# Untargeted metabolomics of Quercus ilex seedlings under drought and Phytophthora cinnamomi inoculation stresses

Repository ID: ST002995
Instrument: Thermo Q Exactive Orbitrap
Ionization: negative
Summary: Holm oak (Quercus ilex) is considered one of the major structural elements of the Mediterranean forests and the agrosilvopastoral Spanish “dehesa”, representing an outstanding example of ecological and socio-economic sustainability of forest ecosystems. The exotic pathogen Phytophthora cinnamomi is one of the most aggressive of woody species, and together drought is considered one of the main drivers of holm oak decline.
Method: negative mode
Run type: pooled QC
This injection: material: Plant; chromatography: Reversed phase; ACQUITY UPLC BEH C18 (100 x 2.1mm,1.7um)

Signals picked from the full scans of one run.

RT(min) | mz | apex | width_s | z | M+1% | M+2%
7.16 | 523.2385 | 2.2e6 | 4 | 1 | 23 | -
7.16 | 809.3013 | 1.5e6 | 4 | 1 | 47 | -
7.16 | 481.2283 | 1.1e6 | 5 | 1 | 21 | -
7.16 | 463.2182 | 9.1e5 | 4 | 1 | 28 | 37
7.16 | 411.1654 | 4.3e5 | 6 | - | - | -
7.18 | 559.1997 | 4.4e6 | 5 | 1 | 24 | -
7.18 | 575.1943 | 2.7e6 | 5 | 1 | 27 | -
7.18 | 201.1130 | 1.6e6 | 3 | - | - | -
7.18 | 419.2281 | 1.5e6 | 6 | 1 | 20 | -
7.18 | 445.2070 | 1.4e6 | 5 | 1 | 18 | -
7.18 | 627.2647 | 1.3e6 | 9 | 1 | 31 | -
7.18 | 463.1241 | 1.1e6 | 3 | 1 | 27 | -
7.18 | 537.2186 | 9.9e5 | 4 | 1 | 26 | 27
7.18 | 543.1842 | 9.1e5 | 5 | 1 | 29 | -
7.18 | 531.1131 | 8.9e5 | 7 | - | - | -
7.18 | 487.2156 | 7.9e5 | 3 | - | - | -
7.18 | 675.3584 | 7.2e5 | 3 | - | - | -
7.18 | 248.9709 | 6.3e5 | 125 | - | - | -
7.18 | 481.1845 | 5.6e5 | 4 | - | - | -
7.18 | 187.1337 | 4.6e5 | 3 | - | - | -
7.18 | 577.1168 | 4.3e5 | 3 | - | - | -
7.19 | 589.2492 | 4.1e6 | 7 | 1 | 28 | 7
7.19 | 603.1894 | 1.4e6 | 5 | 1 | 29 | -
7.19 | 503.2130 | 1.3e6 | 4 | 1 | 32 | -
7.19 | 657.2366 | 1.3e6 | 6 | 1 | 33 | -
7.19 | 615.2434 | 1.1e6 | 3 | - | - | -
7.19 | 113.5548 | 7.7e5 | 22 | - | - | -
7.19 | 112.4200 | 7.5e5 | 16 | - | - | -
7.19 | 619.3326 | 5.1e5 | 6 | - | - | -
7.19 | 587.1734 | 4.6e5 | 4 | - | - | -
7.19 | 609.1245 | 4.4e5 | 3 | - | - | -
7.20 | 112.9815 | 2.7e6 | 29 | - | - | -
7.20 | 112.9821 | 2.4e6 | 7 | - | - | -
7.20 | 477.2335 | 1.9e6 | 7 | 1 | 25 | -
7.20 | 496.2082 | 5.7e5 | 6 | - | - | -
7.22 | 195.0660 | 1.4e6 | 3 | - | - | -
7.22 | 223.1335 | 1.1e6 | 7 | - | - | -
7.22 | 795.2857 | 7.6e5 | 4 | 1 | 46 | -
7.22 | 555.2231 | 6.9e5 | 4 | 1 | 32 | -
7.22 | 537.1604 | 5.5e5 | 5 | - | - | -
7.22 | 309.0587 | 4.4e5 | 3 | - | - | -
7.23 | 629.1854 | 4.4e6 | 4 | 1 | 35 | -
7.23 | 499.1816 | 4.3e6 | 3 | 1 | 26 | -
7.23 | 521.2230 | 3.6e6 | 4 | 1 | 22 | -
7.23 | 545.2222 | 2.2e6 | 4 | 1 | 31 | -
7.23 | 525.2330 | 2.1e6 | 3 | 1 | 33 | -
7.23 | 78.9589 | 1.8e6 | 14 | - | - | -
7.23 | 611.2698 | 1.6e6 | 4 | 1 | 36 | -
7.23 | 589.2119 | 8.1e5 | 4 | - | - | -
7.23 | 475.2178 | 8.1e5 | 5 | - | - | -
7.23 | 471.1501 | 7.7e5 | 2 | - | - | -
7.23 | 209.0944 | 4.9e5 | 5 | - | - | -
7.23 | 583.2381 | 4.8e5 | 9 | - | - | -
7.23 | 613.2101 | 4.6e5 | 3 | - | - | -
7.23 | 725.2225 | 4.4e5 | 4 | 1 | 34 | -
7.24 | 110.9756 | 3.4e6 | 7 | - | - | -
7.24 | 441.1910 | 1.2e6 | 5 | 1 | 31 | -
7.24 | 505.2287 | 9.6e5 | 4 | 1 | 24 | -
7.24 | 423.0716 | 8.1e5 | 3 | - | - | -
7.24 | 533.2593 | 6.0e5 | 4 | 1 | 34 | -
7.24 | 505.1710 | 5.1e5 | 7 | - | - | -
7.24 | 487.1969 | 5.0e5 | 5 | - | - | -
7.26 | 545.1997 | 2.3e6 | 4 | 1 | 24 | -
7.26 | 407.3008 | 2.1e6 | 3 | 1 | 26 | -
7.26 | 483.1999 | 1.8e6 | 4 | 1 | 23 | 33
7.26 | 595.2387 | 1.4e6 | 5 | 1 | 39 | -
7.26 | 549.2330 | 8.8e5 | 3 | - | - | -
7.26 | 579.1735 | 6.9e5 | 3 | - | - | -
7.26 | 537.2333 | 6.7e5 | 3 | - | - | -
7.26 | 613.1871 | 5.8e5 | 4 | - | - | -
7.26 | 475.2880 | 5.4e5 | 3 | - | - | -
7.26 | 517.2281 | 5.3e5 | 16 | 1 | 29 | -
7.26 | 241.1444 | 4.8e5 | 4 | - | - | -
7.26 | 617.2211 | 4.4e5 | 3 | - | - | -
7.27 | 593.1291 | 4.6e6 | 4 | 1 | 33 | 7
7.27 | 565.2487 | 1.5e6 | 3 | 1 | 27 | -
7.27 | 521.2018 | 1.5e6 | 4 | 1 | 24 | -
7.27 | 254.9261 | 9.4e5 | 33 | - | - | -
7.27 | 599.2334 | 8.3e5 | 3 | - | - | -
7.27 | 707.1219 | 8.2e5 | 3 | 1 | 36 | -
7.27 | 639.1346 | 7.1e5 | 6 | - | - | -
7.27 | 523.2172 | 6.9e5 | 12 | 1 | 29 | -
7.27 | 535.2748 | 5.4e5 | 6 | 1 | 27 | -
7.27 | 527.2486 | 4.8e5 | 6 | - | - | -
7.29 | 445.2437 | 4.3e6 | 4 | 1 | 22 | -
7.29 | 491.2832 | 3.2e6 | 6 | 1 | 22 | -
7.29 | 423.2959 | 2.9e6 | 5 | 1 | 24 | -
7.29 | 520.9090 | 2.1e6 | 18 | 1 | 10 | -
7.29 | 513.2308 | 1.5e6 | 5 | 1 | 24 | -
7.29 | 549.2543 | 7.5e5 | 4 | - | - | -
7.29 | 389.1811 | 6.8e5 | 4 | - | - | -
7.29 | 553.2281 | 6.0e5 | 6 | - | - | -
7.29 | 775.3168 | 5.3e5 | 3 | - | - | -
7.30 | 130.9439 | 4.4e6 | 3 | - | - | -
7.30 | 371.0741 | 3.8e6 | 4 | - | - | -
7.30 | 257.0816 | 3.7e6 | 4 | - | - | -
7.30 | 415.1966 | 1.0e6 | 4 | - | - | -
7.30 | 216.9280 | 7.2e5 | 32 | - | - | -
7.31 | 651.1343 | 1.2e6 | 3 | 1 | 34 | -
7.31 | 515.2121 | 1.0e6 | 5 | 1 | 24 | -
7.31 | 623.1399 | 9.0e5 | 4 | 1 | 36 | -
7.31 | 583.2007 | 4.3e5 | 6 | - | - | -
7.33 | 112.9821 | 2.7e6 | 7 | - | - | -
7.33 | 601.2278 | 1.2e6 | 4 | - | - | -
7.33 | 693.2480 | 8.3e5 | 4 | - | - | -
7.33 | 561.2907 | 7.6e5 | 12 | - | - | -
7.33 | 731.2498 | 6.0e5 | 4 | 1 | 37 | -
7.33 | 479.2124 | 5.6e5 | 5 | - | - | -
7.34 | 593.1532 | 3.2e6 | 4 | 1 | 44 | 13
7.34 | 663.2625 | 2.8e6 | 4 | 1 | 33 | -
7.34 | 524.1976 | 2.7e6 | 4 | 1 | 22 | -
7.34 | 643.1821 | 2.7e6 | 5 | 1 | 29 | -
7.34 | 969.4168 | 2.4e6 | 3 | 1 | 45 | -
7.34 | 579.1370 | 1.9e6 | 4 | 1 | 38 | -
7.34 | 627.1658 | 1.7e6 | 5 | - | - | -
7.34 | 573.1838 | 1.2e6 | 4 | - | - | -
7.34 | 339.0924 | 9.6e5 | 4 | - | - | -
7.34 | 126.8040 | 9.0e5 | 4 | - | - | -
7.34 | 551.2695 | 7.5e5 | 9 | 1 | 36 | -
7.34 | 637.1644 | 7.3e5 | 4 | - | - | -
7.34 | 508.2427 | 6.8e5 | 4 | - | - | -
7.34 | 619.2570 | 4.9e5 | 7 | - | - | -
7.35 | 505.2077 | 1.8e6 | 4 | 1 | 35 | -
7.35 | 167.1077 | 1.2e6 | 4 | - | - | -
7.35 | 535.2187 | 1.1e6 | 4 | 1 | 29 | 31
7.35 | 333.1370 | 1.1e6 | 3 | - | - | -
7.35 | 463.2193 | 7.1e5 | 6 | - | - | -
7.35 | 611.2696 | 6.4e5 | 4 | - | - | -
7.35 | 606.1234 | 5.3e5 | 5 | - | - | -
7.35 | 561.1273 | 5.0e5 | 3 | - | - | -
7.37 | 233.0848 | 2.4e6 | 3 | - | - | -
7.37 | 407.3010 | 1.8e6 | 4 | - | - | -
7.37 | 243.1597 | 1.6e6 | 6 | - | - | -
7.37 | 483.1851 | 1.4e6 | 9 | - | - | -
7.37 | 531.2411 | 1.2e6 | 5 | 1 | 23 | -
7.37 | 473.2727 | 1.1e6 | 4 | - | - | -
7.37 | 463.2541 | 9.9e5 | 6 | 1 | 30 | -
7.37 | 475.2879 | 8.5e5 | 5 | - | - | -
7.37 | 529.2267 | 5.9e5 | 11 | - | - | -
7.37 | 417.2120 | 4.3e5 | 4 | - | - | -
7.38 | 597.2910 | 3.3e6 | 2 | 1 | 33 | -
7.38 | 445.2068 | 2.9e6 | 5 | 1 | 20 | -
7.38 | 543.1838 | 1.6e6 | 4 | 1 | 30 | -
7.38 | 481.1849 | 1.2e6 | 5 | 1 | 25 | -
7.38 | 469.2285 | 1.1e6 | 4 | - | - | -
7.38 | 577.1598 | 6.6e5 | 4 | - | - | -
7.38 | 665.2763 | 5.4e5 | 4 | - | - | -
7.38 | 487.2531 | 4.4e5 | 5 | - | - | -
7.40 | 110.9756 | 3.3e6 | 8 | - | - | -
7.40 | 489.2339 | 1.4e6 | 5 | 1 | 22 | -
7.40 | 621.2154 | 1.3e6 | 4 | - | - | -
7.40 | 599.2123 | 1.2e6 | 4 | 1 | 30 | -
7.40 | 551.2131 | 8.5e5 | 7 | 1 | 31 | -
7.40 | 527.2488 | 5.4e5 | 6 | 1 | 41 | -
7.40 | 499.2539 | 5.1e5 | 3 | - | - | -
7.40 | 733.3065 | 5.0e5 | 4 | 1 | 49 | -
7.40 | 223.0973 | 4.9e5 | 4 | - | - | -
7.40 | 415.1602 | 4.5e5 | 4 | - | - | -
7.41 | 535.2749 | 1.7e6 | 5 | 1 | 22 | -
7.41 | 535.2004 | 9.0e5 | 7 | - | - | -
7.41 | 569.2228 | 8.7e5 | 3 | - | - | -
7.42 | 613.2853 | 1.7e6 | 3 | - | - | -
7.42 | 91.4603 | 6.0e5 | 8 | - | - | -
7.42 | 691.2953 | 5.6e5 | 4 | - | - | -
7.42 | 149.0451 | 4.6e5 | 6 | - | - | -
7.44 | 579.1738 | 2.6e6 | 4 | 1 | 34 | 8
7.44 | 293.0874 | 2.4e6 | 4 | - | - | -
7.44 | 629.2041 | 1.4e6 | 4 | 1 | 31 | 39
7.44 | 613.1874 | 1.1e6 | 4 | 1 | 26 | -
7.44 | 565.1595 | 1.1e6 | 4 | - | - | -
7.44 | 503.2128 | 5.1e5 | 7 | - | - | -
7.44 | 159.1023 | 4.8e5 | 5 | - | - | -
7.44 | 199.1336 | 4.3e5 | 4 | - | - | -
7.44 | 551.1878 | 4.2e5 | 4 | - | - | -
7.45 | 647.3273 | 3.4e6 | 2 | - | - | -
7.45 | 255.1598 | 9.8e5 | 4 | - | - | -
7.45 | 421.2801 | 9.0e5 | 5 | - | - | -
7.45 | 481.1706 | 7.7e5 | 6 | - | - | -
7.45 | 643.2774 | 6.2e5 | 3 | - | - | -
7.45 | 628.1724 | 4.6e5 | 5 | - | - | -
7.45 | 495.1867 | 4.3e5 | 7 | - | - | -
7.45 | 359.1081 | 4.2e5 | 3 | - | - | -
7.46 | 405.2851 | 3.3e6 | 6 | 1 | 24 | -
7.46 | 373.1496 | 2.7e6 | 3 | 1 | 18 | -
7.46 | 291.1210 | 1.8e6 | 4 | 1 | 14 | -
7.46 | 617.3166 | 1.7e6 | 6 | 1 | 36 | -
7.46 | 581.2596 | 1.2e6 | 4 | 1 | 33 | -
7.46 | 473.2725 | 1.1e6 | 6 | 1 | 33 | -
7.46 | 315.0758 | 1.1e6 | 4 | - | - | -
7.46 | 441.1372 | 9.2e5 | 5 | - | - | -
7.46 | 367.1154 | 6.7e5 | 5 | - | - | -
7.46 | 383.0629 | 5.0e5 | 3 | - | - | -
7.48 | 551.2491 | 4.0e6 | 4 | 1 | 30 | -
7.48 | 537.2334 | 2.7e6 | 4 | 1 | 29 | -
7.48 | 513.2306 | 2.6e6 | 3 | 1 | 27 | -
7.48 | 305.0765 | 1.9e6 | 3 | - | - | -
7.48 | 509.2383 | 1.5e6 | 4 | 1 | 35 | -
7.48 | 565.2487 | 1.4e6 | 4 | - | - | -
7.48 | 283.0948 | 1.4e6 | 3 | - | - | -
7.48 | 637.3408 | 1.2e6 | 9 | 1 | 37 | -
7.48 | 389.0799 | 9.0e5 | 3 | - | - | -
7.48 | 297.0762 | 8.8e5 | 3 | - | - | -
7.48 | 685.3791 | 7.6e5 | 4 | - | - | -
7.48 | 623.2316 | 7.4e5 | 4 | 1 | 24 | -
7.48 | 243.0764 | 6.7e5 | 3 | - | - | -
7.48 | 605.2214 | 6.7e5 | 5 | 1 | 37 | -
7.48 | 330.0402 | 5.8e5 | 3 | - | - | -
7.48 | 373.0640 | 5.6e5 | 3 | - | - | -
7.48 | 371.2432 | 5.5e5 | 3 | - | - | -
7.48 | 268.0404 | 5.4e5 | 3 | - | - | -
7.48 | 457.0675 | 5.0e5 | 3 | - | - | -
7.48 | 619.2364 | 4.7e5 | 3 | - | - | -
7.48 | 270.0955 | 4.6e5 | 3 | - | - | -
7.48 | 657.1805 | 4.6e5 | 3 | - | - | -
7.48 | 285.0430 | 4.5e5 | 3 | - | - | -
7.48 | 577.2286 | 4.3e5 | 3 | - | - | -
7.49 | 655.3324 | 3.4e6 | 4 | 1 | 32 | -
7.49 | 569.3534 | 3.3e6 | 9 | 1 | 26 | 5
7.49 | 479.1553 | 1.6e6 | 4 | 1 | 34 | -
7.49 | 567.2430 | 1.4e6 | 5 | 1 | 32 | -
7.49 | 411.0689 | 1.4e6 | 4 | - | - | -
7.49 | 593.1291 | 1.1e6 | 5 | - | - | -
7.49 | 113.5549 | 8.3e5 | 7 | - | - | -
7.49 | 112.4206 | 8.1e5 | 16 | - | - | -
7.49 | 555.2433 | 5.7e5 | 4 | - | - | -
7.49 | 723.3193 | 4.7e5 | 4 | - | - | -
7.49 | 419.1916 | 4.4e5 | 2 | - | - | -
7.50 | 228.1601 | 7.6e5 | 3 | - | - | -
7.50 | 639.2444 | 6.0e5 | 4 | 1 | 46 | -
7.50 | 505.2076 | 5.7e5 | 4 | - | - | -
7.52 | 553.2646 | 6.2e5 | 3 | - | - | -
7.52 | 241.8918 | 5.7e5 | 89 | - | - | -
7.52 | 477.2333 | 4.8e5 | 7 | - | - | -
7.53 | 112.9815 | 3.0e6 | 15 | - | - | -
7.53 | 112.9817 | 2.6e6 | 11 | - | - | -
7.53 | 645.2732 | 9.2e5 | 6 | 1 | 29 | -
7.53 | 627.2632 | 5.9e5 | 5 | 1 | 39 | 32
7.53 | 379.2695 | 5.6e5 | 5 | - | - | -
7.55 | 577.2856 | 4.1e6 | 6 | 1 | 29 | 7
7.55 | 573.1943 | 5.7e5 | 5 | - | - | -
7.55 | 511.1942 | 5.4e5 | 5 | - | - | -
7.56 | 589.2104 | 2.3e6 | 6 | 1 | 30 | -
7.56 | 539.2489 | 1.5e6 | 4 | 1 | 24 | -
7.56 | 611.3062 | 1.5e6 | 3 | 1 | 38 | -
7.56 | 459.2231 | 1.1e6 | 5 | 1 | 22 | -
7.56 | 547.2385 | 1.1e6 | 3 | 1 | 29 | -
7.56 | 569.2595 | 9.9e5 | 5 | 1 | 26 | -
7.56 | 795.2860 | 8.2e5 | 6 | 1 | 59 | 19
7.56 | 527.2104 | 5.5e5 | 4 | 1 | 19 | -
7.56 | 515.2102 | 4.7e5 | 3 | - | - | -
7.57 | 505.2286 | 4.1e6 | 4 | 1 | 29 | -
7.57 | 749.1324 | 1.8e6 | 4 | 1 | 43 | -
7.57 | 755.1609 | 9.4e5 | 4 | 1 | 41 | -
7.57 | 573.2155 | 6.5e5 | 5 | 1 | 31 | -
7.57 | 483.2226 | 6.2e5 | 10 | - | - | -
7.57 | 703.1273 | 6.0e5 | 3 | - | - | -
7.59 | 613.1913 | 3.0e6 | 5 | 1 | 32 | 6
7.59 | 225.1129 | 1.7e6 | 4 | 1 | 14 | -
7.59 | 479.2128 | 8.0e5 | 4 | - | - | -
7.59 | 501.1610 | 7.3e5 | 3 | - | - | -
7.60 | 599.2336 | 4.4e6 | 7 | 1 | 32 | 6
7.60 | 561.2155 | 4.3e6 | 5 | 1 | 24 | -
7.60 | 569.3533 | 2.7e6 | 5 | 1 | 28 | -
7.60 | 637.3409 | 9.3e5 | 5 | - | - | -
7.60 | 667.2206 | 8.6e5 | 3 | 1 | 25 | -
7.60 | 483.1997 | 8.3e5 | 5 | 1 | 24 | -
7.60 | 513.2309 | 7.9e5 | 7 | 1 | 38 | -
7.60 | 112.4201 | 7.2e5 | 3 | - | - | -
7.60 | 529.2257 | 6.0e5 | 4 | - | - | -
7.60 | 553.2281 | 4.6e5 | 3 | - | - | -
7.61 | 675.2279 | 7.9e5 | 4 | 1 | 29 | -
7.61 | 527.2487 | 7.8e5 | 4 | 1 | 30 | -
7.61 | 643.2014 | 6.0e5 | 4 | - | - | -
7.63 | 267.1234 | 3.6e6 | 4 | 1 | 15 | -
7.63 | 617.3166 | 1.5e6 | 8 | 1 | 34 | -
7.63 | 469.2283 | 1.1e6 | 4 | - | - | -
7.63 | 685.3791 | 7.5e5 | 4 | 1 | 36 | -
7.63 | 289.1054 | 4.9e5 | 3 | - | - | -
7.64 | 78.9589 | 1.7e6 | 21 | - | - | -
7.64 | 461.2025 | 1.2e6 | 5 | 1 | 26 | -
7.64 | 343.0454 | 4.9e5 | 3 | - | - | -
7.65 | 507.2436 | 3.5e6 | 7 | 1 | 25 | -
7.65 | 567.2072 | 8.3e5 | 5 | 1 | 23 | -
7.65 | 575.2311 | 5.9e5 | 7 | - | - | -
7.65 | 597.2541 | 5.6e5 | 3 | - | - | -
7.67 | 509.1655 | 1.1e6 | 3 | 1 | 17 | -
7.67 | 575.2493 | 9.1e5 | 4 | 1 | 42 | -
7.67 | 537.2167 | 8.1e5 | 6 | 1 | 25 | -
7.67 | 365.1364 | 7.1e5 | 3 | - | - | -
7.67 | 711.3949 | 6.9e5 | 4 | - | - | -
7.67 | 521.1291 | 6.1e5 | 3 | - | - | -
7.68 | 577.2104 | 1.7e6 | 4 | 1 | 26 | -
7.68 | 637.2103 | 1.6e6 | 3 | 1 | 34 | -
7.68 | 463.2548 | 7.5e5 | 7 | 1 | 30 | -
7.70 | 563.2341 | 1.2e6 | 3 | - | - | -
7.70 | 443.2280 | 1.2e6 | 7 | 1 | 30 | -
7.70 | 113.5550 | 9.7e5 | 18 | - | - | -
7.70 | 112.4199 | 9.6e5 | 11 | - | - | -
7.71 | 461.2386 | 1.5e6 | 5 | - | - | -
7.71 | 613.1904 | 9.8e5 | 4 | - | - | -
7.71 | 301.1651 | 9.1e5 | 3 | - | - | -
7.71 | 578.2891 | 8.1e5 | 5 | - | - | -
7.71 | 551.2484 | 6.5e5 | 4 | 1 | 34 | -
7.71 | 113.5535 | 6.3e5 | 6 | - | - | -
7.71 | 529.2260 | 5.6e5 | 5 | - | - | -
7.72 | 483.1861 | 3.7e6 | 4 | 1 | 24 | 12
7.72 | 112.9817 | 2.7e6 | 16 | - | - | -
7.72 | 209.0816 | 1.8e6 | 5 | 1 | 13 | -
7.72 | 447.2223 | 1.4e6 | 7 | 1 | 27 | -
7.72 | 545.1996 | 9.7e5 | 6 | 1 | 23 | -
7.72 | 323.0742 | 6.8e5 | 5 | - | - | -
7.72 | 635.3258 | 5.8e5 | 6 | 1 | 33 | -
7.72 | 555.2066 | 5.5e5 | 2 | - | - | -
7.72 | 551.1727 | 5.0e5 | 3 | - | - | -
7.74 | 523.2383 | 1.5e6 | 4 | 1 | 27 | -
7.74 | 553.2855 | 6.4e5 | 5 | 1 | 28 | -
7.74 | 755.1607 | 6.1e5 | 7 | 1 | 47 | -
7.74 | 521.3314 | 5.7e5 | 6 | - | - | -
7.74 | 591.2261 | 4.4e5 | 3 | - | - | -
7.75 | 495.1866 | 3.1e6 | 4 | 1 | 25 | -
7.75 | 315.1809 | 1.6e6 | 4 | 1 | 15 | -
7.75 | 383.1681 | 1.0e6 | 4 | - | - | -
7.75 | 609.1792 | 6.3e5 | 4 | - | - | -
7.75 | 503.2494 | 5.7e5 | 5 | - | - | -
7.75 | 780.0426 | 4.6e5 | 3 | 2 | 58 | -
7.76 | 473.2724 | 3.1e6 | 5 | 1 | 24 | -
7.76 | 271.1549 | 7.3e5 | 4 | - | - | -
7.76 | 799.1866 | 6.4e5 | 5 | 1 | 51 | -
7.76 | 395.2562 | 5.2e5 | 4 | - | - | -
7.76 | 491.2311 | 4.4e5 | 5 | - | - | -
7.78 | 269.1755 | 4.6e6 | 4 | 1 | 17 | -
7.78 | 569.2231 | 3.7e6 | 5 | 1 | 34 | -
7.78 | 112.9817 | 2.7e6 | 15 | - | - | -
7.78 | 78.9589 | 1.9e6 | 4 | - | - | -
7.78 | 607.2024 | 1.8e6 | 2 | 1 | 36 | -
7.78 | 561.1960 | 1.1e6 | 3 | - | - | -
7.78 | 507.2435 | 1.0e6 | 4 | 1 | 28 | -
7.78 | 337.1627 | 7.8e5 | 3 | - | - | -
7.78 | 241.1055 | 7.3e5 | 3 | - | - | -
7.78 | 537.2337 | 6.8e5 | 3 | - | - | -
7.78 | 675.1892 | 4.8e5 | 3 | - | - | -
7.79 | 429.1734 | 1.9e6 | 4 | - | - | -
7.80 | 615.3012 | 3.9e6 | 4 | 1 | 32 | -
7.80 | 215.1285 | 1.0e6 | 4 | - | - | -
7.80 | 569.2016 | 1.0e6 | 3 | 1 | 30 | -
7.80 | 683.2881 | 6.2e5 | 4 | 1 | 30 | -
7.80 | 539.2487 | 4.6e5 | 4 | - | - | -
7.82 | 659.2700 | 4.6e6 | 4 | 1 | 41 | 8
7.82 | 520.9090 | 4.0e6 | 82 | - | - | -
7.82 | 461.2387 | 3.7e6 | 4 | 1 | 27 | -
7.82 | 513.2313 | 1.8e6 | 6 | 1 | 21 | -
7.82 | 529.2256 | 1.4e6 | 3 | - | - | -
7.82 | 597.2907 | 1.1e6 | 5 | 1 | 32 | -
7.82 | 537.2905 | 7.9e5 | 3 | - | - | -
7.82 | 727.2574 | 5.8e5 | 3 | - | - | -
7.82 | 605.2788 | 5.1e5 | 4 | - | - | -
7.82 | 415.2326 | 5.1e5 | 3 | - | - | -
7.82 | 491.2857 | 4.4e5 | 4 | - | - | -
7.83 | 469.2282 | 1.8e6 | 4 | - | - | -
7.83 | 549.2544 | 1.2e6 | 12 | 1 | 31 | -
7.83 | 601.3220 | 1.1e6 | 5 | 1 | 34 | -
7.83 | 631.2025 | 9.6e5 | 4 | 1 | 44 | -
7.83 | 435.2236 | 6.3e5 | 4 | - | - | -
7.83 | 551.2700 | 4.5e5 | 3 | - | - | -
7.83 | 836.5847 | 4.2e5 | 4 | 2 | 77 | -
7.85 | 627.2626 | 1.2e6 | 4 | 1 | 29 | -
7.85 | 477.1758 | 6.5e5 | 7 | 1 | 32 | -
7.85 | 523.2382 | 5.2e5 | 4 | - | - | -
7.86 | 739.1658 | 4.5e6 | 3 | 1 | 46 | 14
7.86 | 567.3377 | 1.5e6 | 5 | 1 | 32 | -
7.86 | 853.1587 | 7.7e5 | 3 | 1 | 37 | -
7.86 | 493.2076 | 5.0e5 | 3 | 1 | 27 | -
7.87 | 196.8944 | 4.8e5 | 140 | - | - | -
7.87 | 513.1755 | 4.6e5 | 4 | - | - | -
7.89 | 235.9257 | 2.0e6 | 103 | - | - | -
7.89 | 587.2488 | 8.1e5 | 4 | - | - | -
7.89 | 603.3382 | 5.9e5 | 4 | - | - | -
7.89 | 209.0849 | 4.5e5 | 3 | - | - | -
7.89 | 481.1710 | 4.4e5 | 3 | - | - | -
7.90 | 507.2435 | 2.1e6 | 5 | 1 | 24 | -
7.90 | 495.1865 | 9.8e5 | 5 | - | - | -
7.90 | 633.2541 | 6.8e5 | 3 | 1 | 31 | -
7.90 | 601.2280 | 6.5e5 | 4 | 1 | 46 | -
7.90 | 406.2885 | 5.2e5 | 7 | - | - | -
7.91 | 615.2439 | 1.7e6 | 4 | 1 | 32 | -
7.91 | 555.2225 | 1.3e6 | 5 | 1 | 48 | -
7.93 | 479.1552 | 3.2e6 | 4 | 1 | 29 | -
7.93 | 112.9814 | 2.5e6 | 20 | - | - | -
7.93 | 517.2280 | 1.6e6 | 3 | 1 | 30 | -
7.94 | 677.1498 | 3.2e6 | 5 | 1 | 45 | 11
7.94 | 481.2284 | 2.3e6 | 4 | 1 | 21 | -
7.94 | 791.1430 | 1.8e6 | 3 | 1 | 33 | 11
7.94 | 769.1764 | 7.5e5 | 4 | 1 | 52 | -
7.94 | 763.3878 | 6.4e5 | 5 | - | - | -
7.94 | 525.2326 | 5.6e5 | 4 | - | - | -
7.94 | 613.1916 | 5.4e5 | 3 | - | - | -
7.95 | 577.2856 | 3.9e6 | 7 | 1 | 29 | -
7.95 | 513.2306 | 1.4e6 | 4 | 1 | 26 | -
7.95 | 695.3999 | 9.8e5 | 5 | 1 | 49 | -
7.95 | 571.2750 | 9.2e5 | 3 | - | - | -
